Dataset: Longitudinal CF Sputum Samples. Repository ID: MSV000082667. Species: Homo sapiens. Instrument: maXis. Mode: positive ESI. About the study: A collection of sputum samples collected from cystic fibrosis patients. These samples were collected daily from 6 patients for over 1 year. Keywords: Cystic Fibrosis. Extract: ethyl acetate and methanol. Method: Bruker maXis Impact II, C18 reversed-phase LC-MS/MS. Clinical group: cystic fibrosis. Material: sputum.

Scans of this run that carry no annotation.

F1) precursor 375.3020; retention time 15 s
158.1349	100
116.1212	48
116.0843	17
98.1088	14
83.0604	14
159.1372	9
186.1672	9
80.9586	8
114.1048	5
200.0617	4

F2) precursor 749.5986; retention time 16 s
591.4844	100
749.5961	75
592.4861	30
158.1346	25
573.4682	15
116.1213	9
574.4780	8
593.4946	6
434.3557	4
115.0912	2

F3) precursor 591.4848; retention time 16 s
591.4869	100
158.1359	68
116.1217	42
116.0841	17
434.3573	17
573.4753	15
159.1378	13
398.3347	9
416.3443	8
186.1684	7

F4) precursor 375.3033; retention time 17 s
158.1354	100
83.0603	28
116.1215	28
116.0850	27
186.1676	17
98.1102	15
176.0888	10
200.0603	10
164.9502	6
113.0730	6

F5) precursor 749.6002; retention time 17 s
591.4869	100
749.5987	83
158.1358	30
592.4891	29
116.1210	13
573.4741	13
593.4976	6
574.4783	5
434.3587	5
127.0904	4

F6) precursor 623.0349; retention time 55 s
623.0286	100
540.0032	78
477.9915	33
455.9830	24

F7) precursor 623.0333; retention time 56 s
540.0036	100
623.0343	94
558.0176	27

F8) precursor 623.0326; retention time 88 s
540.0065	100
623.0311	80
455.9974	49
478.9846	36
290.9426	34
558.0115	29
129.0662	26
476.0091	25
478.0010	23
296.8765	21

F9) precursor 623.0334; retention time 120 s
540.0026	100
623.0267	88
558.0173	73
292.9284	58
393.9677	56
455.9862	47
331.9513	47
475.9951	43
566.9364	34
353.0279	33

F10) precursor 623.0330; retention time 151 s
623.0295	100
540.0148	34
558.0172	25
415.9791	24
147.0051	17
345.0735	15
372.9397	15
472.8655	14
461.8833	14
284.9082	13

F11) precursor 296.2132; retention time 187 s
136.0785	100
120.0820	77
84.0820	74
166.0587	48
112.0900	47
158.1179	44
238.1769	43
110.0719	41
141.1028	40
201.1238	40

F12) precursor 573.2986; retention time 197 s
229.1532	100
573.2968	25
245.0760	23
343.1604	23
442.2263	22
229.1158	18
344.1476	18
417.7246	16
199.0719	15
231.1146	13

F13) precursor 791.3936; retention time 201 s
435.1902	100
791.3896	38
436.1933	27
506.2305	19
129.1003	15
357.2137	15
437.1935	13
773.3921	11
286.1732	10
268.1334	10

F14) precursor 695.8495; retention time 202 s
695.8475	100
244.0899	71
357.1787	68
360.1441	53
613.3431	41
438.2313	33
681.3475	33
647.7986	32
687.3381	32
514.2817	32

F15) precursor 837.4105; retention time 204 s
837.4098	100
820.3828	22
515.2423	19
301.1169	17
794.3966	14
672.3265	14
630.3264	12
655.2983	12
612.3000	12
821.4036	12

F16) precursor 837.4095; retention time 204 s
837.4099	100
794.3986	22
441.1716	19
623.2955	18
820.3912	17
301.1075	16
655.3405	15
166.0897	14
458.2128	13
229.1538	12

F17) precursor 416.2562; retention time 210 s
383.2737	100
270.1885	68
156.0768	63
355.2781	53
129.1010	47
86.0985	36
185.1288	33
225.1701	32
110.0729	31
384.2828	31

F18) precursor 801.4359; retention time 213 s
801.4296	100
670.3372	24
558.2550	16
344.1728	15
327.1621	14
557.2930	13
557.2546	12
652.3347	11
571.3076	11
392.1768	10

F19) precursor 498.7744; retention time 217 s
215.1391	100
173.1280	50
159.0925	36
129.1025	26
183.0792	26
387.2068	23
471.2607	21
174.1319	20
147.0786	20
212.1105	20

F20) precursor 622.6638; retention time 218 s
323.1709	100
438.2299	72
116.0697	70
212.1413	62
575.2723	56
187.0687	48
520.9255	48
226.1215	48
439.2381	46
440.2255	45

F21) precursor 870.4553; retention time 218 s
628.3295	100
870.4644	54
629.3286	33
739.3582	25
398.1676	21
740.3550	19
270.1096	17
497.2323	16
622.2773	14
611.3060	14

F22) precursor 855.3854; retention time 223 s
855.3804	100
368.1448	41
741.3425	34
531.2063	24
736.8336	14
672.3039	14
852.4779	13
560.2700	11
671.8062	10
742.3496	10

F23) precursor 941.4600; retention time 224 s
741.3422	100
941.4617	47
742.3548	32
503.2484	23
531.2111	23
374.2032	13
703.3655	12
293.1142	10
743.3561	8
504.2555	7

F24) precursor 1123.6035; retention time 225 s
514.2842	100
1123.5961	88
515.2928	29
610.3186	28
907.4910	27
796.4651	12
909.5084	7
611.3354	7
889.4965	6
627.3608	6

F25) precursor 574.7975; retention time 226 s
502.7701	100
185.0951	47
503.2742	40
503.7757	36
120.0811	31
574.8043	26
406.2418	24
229.1154	22
157.0982	21
166.0858	20

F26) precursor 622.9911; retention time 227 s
328.1199	100
323.1695	92
279.1692	86
533.2992	83
572.2686	77
620.3016	69
528.2411	61
374.1767	61
440.2198	58
620.3444	57

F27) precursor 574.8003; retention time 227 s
502.7716	100
503.2764	53
574.7996	33
492.2560	29
420.2354	28
397.7192	23
279.1680	22
166.0861	22
406.7368	22
478.2577	21

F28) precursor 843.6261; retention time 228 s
843.6315	100
840.3912	18
570.3683	14
643.7490	14
791.8073	14
841.9210	13
704.5179	13
366.1390	13
698.8765	13
132.1023	12

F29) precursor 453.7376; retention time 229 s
417.2455	100
288.1976	72
297.1583	70
230.0770	67
202.0811	48
184.0708	41
451.2246	40
212.1037	39
281.1131	38
452.2311	33

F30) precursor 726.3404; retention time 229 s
726.3354	100
229.1537	34
723.3654	22
136.0747	15
724.3075	12
129.1031	12
721.7294	11
244.1276	11
621.3350	11
356.1664	10

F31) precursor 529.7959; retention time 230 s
187.1463	100
215.1394	84
188.1491	30
313.1567	30
375.2625	23
217.0821	22
300.1497	20
229.1115	18
226.1642	17
341.1795	16

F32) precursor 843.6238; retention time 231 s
843.6225	100
608.2589	6
786.7792	6
547.2809	6
640.3138	5
827.2045	5
665.3813	5
802.8621	5
291.2016	5
696.7349	5

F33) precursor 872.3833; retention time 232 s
872.3805	100
861.6469	29
869.4164	29
869.6369	25
861.1203	18
870.8665	18
862.1227	16
866.4084	15
869.9410	13
870.1674	13

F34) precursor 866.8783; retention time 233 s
862.6398	100
862.3805	43
862.1382	37
861.8875	30
862.8743	25
863.1441	20
866.8842	20
861.6366	19
861.1416	14
861.3866	13

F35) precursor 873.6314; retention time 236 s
872.1301	100
871.8788	49
873.6317	11
870.1194	3
862.1386	3
869.8657	2
844.3745	2
861.6438	2
871.1356	2
843.8708	2

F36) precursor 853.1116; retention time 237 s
843.6274	100
843.3754	67
843.8788	49
844.1142	48
853.0991	25
843.9641	25
843.1298	25
844.3771	18
794.3520	16
807.9930	15

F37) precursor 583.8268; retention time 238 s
581.3278	100
581.9984	74
581.6586	61
233.1508	28
129.1022	28
517.3281	23
286.1720	22
510.2743	22
120.0808	19
136.0717	16

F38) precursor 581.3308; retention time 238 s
581.3290	100
510.2726	15
129.1038	10
537.6252	8
215.1402	8
557.2751	8
132.0986	8
186.1262	8
233.1531	8
547.7873	7

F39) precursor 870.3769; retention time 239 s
279.1327	100
843.3738	71
870.3796	58
861.3773	36
844.1150	30
861.1306	25
835.4272	23
843.8568	20
843.1601	19
867.4056	18

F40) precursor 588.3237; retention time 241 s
233.1644	100
588.3217	43
261.1576	37
229.1159	31
573.3278	31
120.0803	30
345.1527	23
460.2571	20
515.7797	18
286.1808	16

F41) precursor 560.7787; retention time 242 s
398.1646	100
223.1070	77
251.1007	75
497.2354	49
380.1439	46
493.2253	34
224.1087	31
132.1014	30
287.1409	20
120.0792	19

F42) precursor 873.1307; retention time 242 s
279.1324	100
873.1353	30
280.1344	26
869.8591	16
835.4433	14
544.2739	12
659.6940	12
870.3936	12
659.3495	10
836.4395	10

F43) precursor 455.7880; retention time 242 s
132.1020	100
383.2705	63
284.1177	52
199.1800	42
187.1459	39
243.1664	31
155.0797	30
227.1715	30
225.1696	29
230.1565	29

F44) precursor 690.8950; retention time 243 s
689.1085	100
689.3164	98
688.8970	80
317.1795	46
683.5095	43
120.0842	39
189.1221	34
215.1371	33
187.1443	33
453.2441	32

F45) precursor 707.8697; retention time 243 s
415.2574	100
231.1708	37
583.7795	32
584.2834	31
279.1357	28
280.1653	27
649.3273	26
416.2523	25
635.3313	20
640.3164	17

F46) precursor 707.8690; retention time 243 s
415.2538	100
640.3205	69
707.8706	65
640.8248	36
583.7867	34
86.0969	31
231.1689	31
649.3242	30
698.8668	27
649.8338	25

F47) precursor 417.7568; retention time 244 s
173.1297	100
201.1208	41
228.1336	31
341.2167	28
228.1664	26
299.2041	26
129.1024	23
166.0857	20
120.0872	18
182.1283	16

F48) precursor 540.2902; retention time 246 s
173.1285	100
201.1234	44
263.1364	42
325.1429	21
129.1028	18
531.2772	12
229.1491	12
166.0861	11
256.1252	11
531.7753	10

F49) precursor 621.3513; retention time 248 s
329.1474	100
580.5853	78
612.6010	75
433.7291	71
548.4036	71
130.1134	68
229.2129	62
619.0018	62
567.2377	61
435.6870	60

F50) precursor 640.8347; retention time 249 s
263.1392	100
585.2961	33
323.1778	18
562.8223	17
586.3050	16
639.2714	15
633.9221	13
503.5165	12
528.7999	12
562.1911	12

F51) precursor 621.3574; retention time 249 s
229.1487	100
621.3609	85
120.0797	57
201.1263	57
578.2660	50
430.6801	46
187.1087	45
155.0823	43
439.9136	42
227.1089	41

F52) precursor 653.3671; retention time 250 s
377.1488	100
349.1452	74
120.0813	57
490.2220	43
230.0755	40
86.0978	22
593.3716	18
342.2026	17
350.1469	16
279.1320	16

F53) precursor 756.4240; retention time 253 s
756.4221	100
246.1434	18
342.1973	15
132.1015	15
633.8611	12
229.1157	11
634.3574	11
200.1352	11
754.4092	10
470.2897	10

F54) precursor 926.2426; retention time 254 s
922.0040	100
632.3312	91
779.4072	54
341.1784	48
923.0181	43
633.3453	30
924.0108	23
325.1944	19
924.4708	19
780.4058	18

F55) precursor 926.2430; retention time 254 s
632.3411	100
922.0154	52
633.3380	46
244.1254	32
438.2341	31
779.4071	27
780.4044	26
732.3727	25
535.2908	24
923.0087	22

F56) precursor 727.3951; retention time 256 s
187.1446	100
727.3969	74
215.1396	71
330.1622	36
317.1792	23
661.0390	22
212.1040	22
188.1460	21
316.1495	15
539.2714	14

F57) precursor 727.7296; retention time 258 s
187.1438	100
215.1408	50
727.7264	25
330.1656	15
377.1456	14
216.1458	5
574.2773	5
557.3426	5
484.3246	4
657.3848	4

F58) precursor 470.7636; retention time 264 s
294.1407	100
312.1546	97
402.2169	83
237.1411	81
379.2342	80
197.1274	75
254.1578	49
84.0453	48
225.1235	46
235.1199	46

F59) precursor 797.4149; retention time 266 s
682.3590	100
169.1335	49
486.2323	49
312.1886	38
683.3618	26
197.1309	20
654.3637	20
487.2449	20
797.4114	17
583.2921	15

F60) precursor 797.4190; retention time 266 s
486.2271	100
169.1336	63
197.1292	56
458.2364	50
312.1916	43
373.1516	42
487.2354	40
682.3538	29
583.2842	18
374.1527	15

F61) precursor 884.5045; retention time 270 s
884.5082	100
656.3563	51
599.3368	29
638.3370	24
816.9030	19
468.2444	16
486.2518	16
628.3709	16
374.1710	15
287.1440	15

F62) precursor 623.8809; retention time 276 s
622.0298	100
187.1438	25
215.1373	15
188.1418	4
516.6582	4
171.1082	4
621.3656	4
223.1470	4
428.2406	4
618.9957	4

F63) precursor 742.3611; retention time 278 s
564.3115	100
733.8668	92
246.0904	62
333.1309	56
677.4049	56
462.1825	56
677.2924	51
480.1858	47
735.3521	42
594.8077	41

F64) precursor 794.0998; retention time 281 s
645.3427	100
136.0776	65
701.8872	63
407.7377	53
645.8428	52
783.9038	45
702.3840	44
408.2307	42
783.4147	38
489.2698	36

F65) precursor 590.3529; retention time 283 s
442.2599	100
342.2014	88
229.1208	68
212.1015	53
200.1372	43
325.1836	42
341.2203	38
443.2676	33
201.1233	30
425.2391	29

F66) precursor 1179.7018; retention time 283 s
1179.7025	100
739.4311	32
738.4431	24
441.2706	17
442.2704	16
741.4476	11
1069.7736	11
740.4406	10
1176.6692	10
1106.0089	9

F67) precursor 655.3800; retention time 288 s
442.2643	100
472.2574	82
359.1757	79
571.3208	66
509.2673	54
246.0907	37
543.3201	30
458.2485	23
229.1549	22
444.2695	21

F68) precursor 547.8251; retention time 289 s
229.1549	100
468.2415	15
173.1319	11
230.1569	11
355.1588	10
543.2746	7
486.2621	7
541.1899	6
485.2663	5
518.3297	5

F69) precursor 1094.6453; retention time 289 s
1094.6425	100
866.4982	30
229.1591	19
496.3167	18
867.4901	11
666.4198	10
440.2897	10
439.2929	8
887.0812	7
581.3301	6

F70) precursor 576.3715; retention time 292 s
243.1682	100
229.1141	41
86.0998	26
440.3176	23
201.1176	17
120.0782	13
325.2037	13
568.3818	13
244.1693	12
283.1733	12

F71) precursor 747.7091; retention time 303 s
747.7080	100
246.0906	50
333.1230	40
104.0527	30
742.3677	29
742.0315	25
741.7056	22
703.3710	21
229.0623	21
741.3664	17

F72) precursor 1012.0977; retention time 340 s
1012.0974	100
457.2671	27
120.0790	20
248.1333	15
344.2059	14
570.3674	13
1003.8502	13
443.1790	13
804.7763	13
527.2772	12

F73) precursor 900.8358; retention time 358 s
229.1539	100
230.1575	47
849.4606	14
698.4068	13
691.8876	12
868.5325	12
848.9760	11
849.9537	10
898.0053	10
893.1854	10

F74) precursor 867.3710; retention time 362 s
453.1666	100
454.1700	17
455.1710	12
605.5466	11
230.1565	11
227.1850	10
437.1916	10
662.3680	9
177.0842	9
493.1850	8

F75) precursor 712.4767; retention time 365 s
280.2628	100
437.1914	22
281.2647	15
299.2760	9
298.2762	8
299.3078	8
438.1950	6
437.2382	6
533.5367	5
215.1391	5

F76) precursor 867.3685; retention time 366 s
453.1670	100
454.1675	38
437.1902	20
865.7999	14
605.5519	11
455.1726	11
393.3049	10
575.7802	8
204.1096	7
493.7374	7

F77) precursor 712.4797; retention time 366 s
280.2623	100
299.3049	19
281.2660	17
298.2724	13
437.1867	8
282.2828	8
109.1042	4
297.2951	4
250.2502	4
262.2510	4

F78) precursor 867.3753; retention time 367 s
453.1653	100
454.1676	24
455.1743	12
437.1877	7
853.4858	3
605.5439	3
202.0830	3
136.0751	3
393.3074	2
169.1021	2

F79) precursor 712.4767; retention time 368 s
280.2633	100
299.3045	26
281.2637	16
298.2740	10
300.3071	8
437.1932	8
282.2771	7
250.2551	6
283.2831	4
297.2876	2

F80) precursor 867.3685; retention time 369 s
453.1623	100
454.1643	15
605.5375	12
455.1617	10
500.2699	8
229.1161	8
729.8182	8
484.4878	7
723.8467	7
115.0965	7

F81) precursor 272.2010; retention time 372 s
159.0681	100
272.2011	72
172.0768	61
184.0767	40
160.0713	26
173.0828	13
185.0780	12
158.0641	9
186.0900	8
270.1838	8

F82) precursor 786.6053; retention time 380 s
605.5505	100
603.5313	29
786.5990	26
184.0757	21
604.5460	15
606.5612	10
784.5739	10
339.2865	10
185.0772	7
358.1759	6

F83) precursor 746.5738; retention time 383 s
184.0719	100
605.5444	35
606.5468	12
603.5481	11
185.0737	8
604.5289	7
339.2883	7
225.1243	6
417.9967	6
341.3406	5

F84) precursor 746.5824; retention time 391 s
184.0734	100
603.5274	22
605.5531	17
606.5521	11
265.2530	8
185.0775	7
591.4778	5
510.3189	5
544.2955	5
325.1059	5

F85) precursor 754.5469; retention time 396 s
754.5471	100
382.2699	84
184.0735	35
268.2259	31
337.2683	28
313.2702	23
467.3551	21
260.1934	16
495.3495	16
363.2908	14

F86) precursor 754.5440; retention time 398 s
184.0723	100
754.5352	40
363.2900	15
339.2897	14
518.3115	13
361.2654	13
393.2897	12
337.2743	11
362.2734	10
313.2822	9

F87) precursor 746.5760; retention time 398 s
184.0723	100
605.5474	40
603.5228	13
606.5533	12
185.0787	8
744.5895	6
518.3259	6
267.2655	6
129.1009	6
340.2873	5

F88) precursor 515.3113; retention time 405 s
459.2458	100
104.1084	24
478.3277	10
515.3139	9
460.2488	7
146.9832	4
313.2758	4
485.7757	4
184.0695	2
240.0967	2

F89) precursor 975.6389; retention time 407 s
496.3339	100
497.3420	19
264.2621	17
104.1040	8
497.4778	8
498.3424	8
496.4006	7
630.6254	7
612.6102	6
265.2685	6

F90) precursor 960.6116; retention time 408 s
339.2876	100
480.3071	21
544.3420	21
340.2932	11
482.3151	6
218.1240	5
768.5719	5
207.9982	4
539.6481	4
522.3734	4

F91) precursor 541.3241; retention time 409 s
485.2612	100
146.9808	51
339.2867	43
541.3271	23
486.2620	13
240.0985	11
361.2737	7
511.7838	6
476.2156	5
184.0759	4

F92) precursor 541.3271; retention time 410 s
485.2615	100
339.2879	25
146.9831	22
240.1039	13
511.7921	9
135.1174	7
486.2658	7
107.0874	7
400.6601	7
149.0292	6

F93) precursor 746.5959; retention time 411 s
184.0733	100
605.5495	28
185.0810	14
603.5311	12
606.5414	6
744.5975	6
173.1234	5
310.3084	5
109.1003	4
746.6059	4

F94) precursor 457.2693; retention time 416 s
417.2350	100
399.2199	15
210.9636	10
213.0762	7
209.0576	6
139.0181	6
176.9945	6
262.9974	6
141.0921	5
220.0341	5

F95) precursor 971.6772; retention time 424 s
508.3750	100
509.3769	25
510.3528	17
508.2756	15
630.6129	14
506.3209	10
464.3142	7
531.3615	6
506.3637	6
365.2989	6

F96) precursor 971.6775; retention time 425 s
508.3715	100
506.3643	27
630.6126	23
264.2653	19
464.3165	19
509.3774	19
510.3668	15
508.2867	15
365.3151	12
632.6240	7

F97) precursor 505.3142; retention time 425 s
104.1087	100
184.0720	49
124.9992	29
365.3017	26
240.0966	20
181.0280	7
490.3663	7
367.3271	7
363.3037	6
104.1375	6

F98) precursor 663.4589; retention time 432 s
343.2244	100
344.2278	23
341.2085	21
325.2133	15
342.2038	5
274.0860	4
417.1553	4
233.1441	3
339.1900	3
637.3174	3

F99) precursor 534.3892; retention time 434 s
184.0735	100
104.1076	91
534.3871	55
125.0003	22
86.0990	6
473.2487	4
185.0779	3
98.9856	3
111.1173	3
123.1135	3

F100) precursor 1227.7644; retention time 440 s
366.1418	100
604.5350	14
520.4948	13
528.1989	12
367.1360	10
483.3263	9
521.5303	9
745.5854	8
204.0856	8
750.5186	8

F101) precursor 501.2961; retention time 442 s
461.2622	100
443.2505	16
462.2685	9
341.3028	8
495.2377	5
477.2233	5
361.2702	4
120.9669	3
364.9738	3
176.9904	2

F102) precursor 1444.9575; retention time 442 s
482.3225	100
963.6400	44
483.3261	25
964.6421	21
464.3128	6
341.3007	5
965.6754	5
484.3242	5
965.6335	4
504.3101	3

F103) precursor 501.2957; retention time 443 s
461.2635	100
443.2519	12
361.2803	6
341.3017	4
195.0015	4
123.0451	3
431.2271	3
495.2380	3
470.7610	3
195.0424	3

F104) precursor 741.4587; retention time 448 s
184.0728	100
603.5275	29
120.0800	23
279.1669	17
469.2093	9
280.1686	6
605.5443	5
132.1009	5
430.6534	5
604.5347	5

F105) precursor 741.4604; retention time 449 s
184.0724	100
603.5316	27
361.2593	11
604.5328	9
308.2919	7
683.4809	7
701.3108	5
121.1076	5
469.2084	5
146.9843	4

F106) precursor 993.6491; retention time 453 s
466.3282	100
467.3291	21
468.3405	18
292.1049	15
312.3232	13
526.3080	12
532.3690	10
524.3679	10
469.3446	10
294.3100	8

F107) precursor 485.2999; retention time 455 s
445.2672	100
294.3162	11
176.9918	8
312.3262	7
479.2404	6
427.2562	6
461.2272	6
308.9438	5
341.3039	4
364.9709	3

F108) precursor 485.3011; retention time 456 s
445.2664	100
176.9943	22
479.2500	14
427.2574	10
364.9647	9
146.0000	6
446.2653	6
312.3215	5
480.2440	4
190.9641	4

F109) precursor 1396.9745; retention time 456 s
466.3290	100
931.6503	28
467.3306	18
468.3372	8
510.3907	8
932.6636	8
466.1577	3
509.3709	2
761.5911	2
931.5209	2

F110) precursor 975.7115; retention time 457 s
510.3856	100
508.3788	87
630.6223	31
511.3930	26
631.6205	24
510.2863	20
509.3755	19
264.2703	17
265.2729	12
512.3972	8

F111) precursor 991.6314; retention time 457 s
466.3313	100
467.3322	20
526.3085	16
468.3350	15
533.3698	10
530.3566	9
524.3629	9
448.3145	7
532.3644	7
510.3761	7

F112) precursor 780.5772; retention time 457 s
184.0741	100
387.2882	19
361.2696	18
599.4980	16
146.9852	15
337.2688	14
389.3057	11
723.4841	11
778.6203	9
307.2990	8

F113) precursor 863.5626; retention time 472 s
603.5377	100
605.5539	45
184.0730	34
604.5378	26
521.5099	14
111.1204	11
267.2624	9
157.0881	9
389.3021	9
806.5424	9

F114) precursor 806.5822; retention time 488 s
184.0744	100
806.5765	13
802.6593	10
625.5132	9
185.0773	8
146.9800	8
605.5508	7
385.2692	7
337.2749	6
621.5642	6

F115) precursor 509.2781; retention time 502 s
509.2778	100
453.2209	18
454.2133	8
377.1662	3
97.1019	3
217.0907	3
308.1555	3
123.0833	2
204.0868	2
237.2202	2

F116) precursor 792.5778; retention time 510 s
184.0739	100
605.5495	67
606.5524	33
607.5567	10
185.0763	7
603.5361	6
735.5258	6
604.5359	6
339.2909	4
789.6239	4

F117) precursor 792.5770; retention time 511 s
184.0730	100
605.5487	63
606.5502	36
185.0771	10
607.5575	9
735.5241	8
792.5872	8
604.5408	6
603.5350	6
352.2837	5

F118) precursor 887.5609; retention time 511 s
627.5323	100
184.0748	41
628.5373	40
629.5435	32
341.3064	17
283.0251	13
185.0848	8
631.5612	8
625.5222	7
753.8891	7
